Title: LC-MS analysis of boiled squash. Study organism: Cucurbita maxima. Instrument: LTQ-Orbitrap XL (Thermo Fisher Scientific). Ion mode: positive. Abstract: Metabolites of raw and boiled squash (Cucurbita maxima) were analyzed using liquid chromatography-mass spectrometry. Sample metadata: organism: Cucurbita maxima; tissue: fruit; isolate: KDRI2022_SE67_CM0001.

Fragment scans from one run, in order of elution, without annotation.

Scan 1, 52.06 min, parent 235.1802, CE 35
86.038 100
87.090 5

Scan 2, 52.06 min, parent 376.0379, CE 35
307.933 100
308.940 7

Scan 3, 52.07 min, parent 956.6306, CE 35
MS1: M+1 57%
286.183 60
559.381 39
597.469 40
601.675 77
616.088 39
638.907 60
644.609 23
659.339 13
667.718 28
671.596 63
673.670 29
674.947 49
675.557 19
682.366 52
699.407 100
700.938 38
737.422 33
827.387 54
860.672 79
884.333 74
928.887 22
937.493 10

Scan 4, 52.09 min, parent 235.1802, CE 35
86.023 100
87.163 5

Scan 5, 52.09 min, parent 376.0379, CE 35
307.952 100
309.012 8

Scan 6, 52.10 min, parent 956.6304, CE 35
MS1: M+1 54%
335.297 13
403.241 25
433.365 100
613.536 21
620.386 18
632.672 75
657.783 11
658.784 83
662.139 58
667.272 52
671.232 15
674.544 38
676.683 75
691.693 44
700.326 62
767.671 30
768.496 21
800.716 57
816.241 15
896.825 39
910.253 10
928.565 40
938.870 78

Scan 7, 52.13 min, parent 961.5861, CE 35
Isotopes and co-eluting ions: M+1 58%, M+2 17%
347.127 3
405.214 3
519.374 2
521.370 2
681.329 100
682.329 2
683.414 67
684.383 1
799.476 1

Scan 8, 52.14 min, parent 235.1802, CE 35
86.036 100
87.073 5

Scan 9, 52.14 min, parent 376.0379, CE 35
307.958 100
308.973 6

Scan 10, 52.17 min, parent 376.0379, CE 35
307.980 100
309.007 6

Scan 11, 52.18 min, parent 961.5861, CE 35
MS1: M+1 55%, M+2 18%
347.156 3
405.164 3
519.346 2
521.389 2
681.425 100
682.780 6
683.398 59
684.446 1
799.505 2

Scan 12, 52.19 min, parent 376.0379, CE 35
307.939 100
309.084 5

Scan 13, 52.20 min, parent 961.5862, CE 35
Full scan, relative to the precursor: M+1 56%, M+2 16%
347.200 3
365.079 1
405.312 4
519.308 2
521.325 2
681.332 100
682.857 8
683.463 59
799.457 2

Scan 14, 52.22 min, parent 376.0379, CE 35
307.965 100
308.932 6

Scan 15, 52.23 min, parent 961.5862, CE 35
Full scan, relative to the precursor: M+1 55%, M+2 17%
347.215 3
405.177 4
519.341 2
521.311 3
681.362 100
683.376 71
684.424 1
799.532 3

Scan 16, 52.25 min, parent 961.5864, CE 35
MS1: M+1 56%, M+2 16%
347.190 3
405.267 4
519.428 2
521.387 3
681.394 100
683.345 69
799.510 2

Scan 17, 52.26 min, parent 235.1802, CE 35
86.038 100
87.003 5

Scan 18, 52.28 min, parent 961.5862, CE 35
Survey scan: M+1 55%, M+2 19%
347.172 4
405.250 4
519.427 4
521.395 3
681.379 100
683.376 77
684.320 1
799.480 4

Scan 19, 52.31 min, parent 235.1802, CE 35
86.024 100
87.038 6

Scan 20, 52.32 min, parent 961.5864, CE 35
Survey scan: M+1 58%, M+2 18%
347.234 3
405.199 4
519.353 5
521.331 4
681.397 100
682.107 2
683.404 82
684.492 1
799.495 5

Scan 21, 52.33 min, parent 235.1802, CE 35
86.055 100
87.077 5

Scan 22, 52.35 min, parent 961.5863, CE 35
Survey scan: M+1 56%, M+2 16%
347.243 3
405.248 4
519.300 6
521.371 5
681.410 100
682.262 2
683.357 79
684.238 2
799.506 6

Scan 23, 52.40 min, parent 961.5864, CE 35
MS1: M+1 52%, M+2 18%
347.188 3
365.200 1
405.312 3
519.346 7
521.474 6
681.381 100
683.376 88
684.328 1
799.470 7

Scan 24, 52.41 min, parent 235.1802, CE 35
86.043 100
87.048 5

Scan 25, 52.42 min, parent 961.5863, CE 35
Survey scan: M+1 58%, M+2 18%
347.200 3
405.131 4
519.430 7
521.401 6
681.393 100
683.335 77
799.669 7

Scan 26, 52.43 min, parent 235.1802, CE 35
86.047 100
87.033 6

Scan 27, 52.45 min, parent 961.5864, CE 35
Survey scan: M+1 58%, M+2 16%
347.142 2
405.294 4
519.410 7
521.381 7
681.374 100
683.338 84
684.405 1
799.499 9

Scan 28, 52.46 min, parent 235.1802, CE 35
86.023 100
87.067 6

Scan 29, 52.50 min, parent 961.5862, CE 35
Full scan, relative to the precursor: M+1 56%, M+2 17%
347.211 3
405.233 4
519.343 7
521.352 8
681.445 100
683.343 79
684.527 1
799.516 9

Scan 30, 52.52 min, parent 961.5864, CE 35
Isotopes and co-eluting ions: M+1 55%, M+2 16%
347.140 2
405.276 4
519.293 8
521.327 6
681.367 100
683.387 76
684.375 1
799.511 9
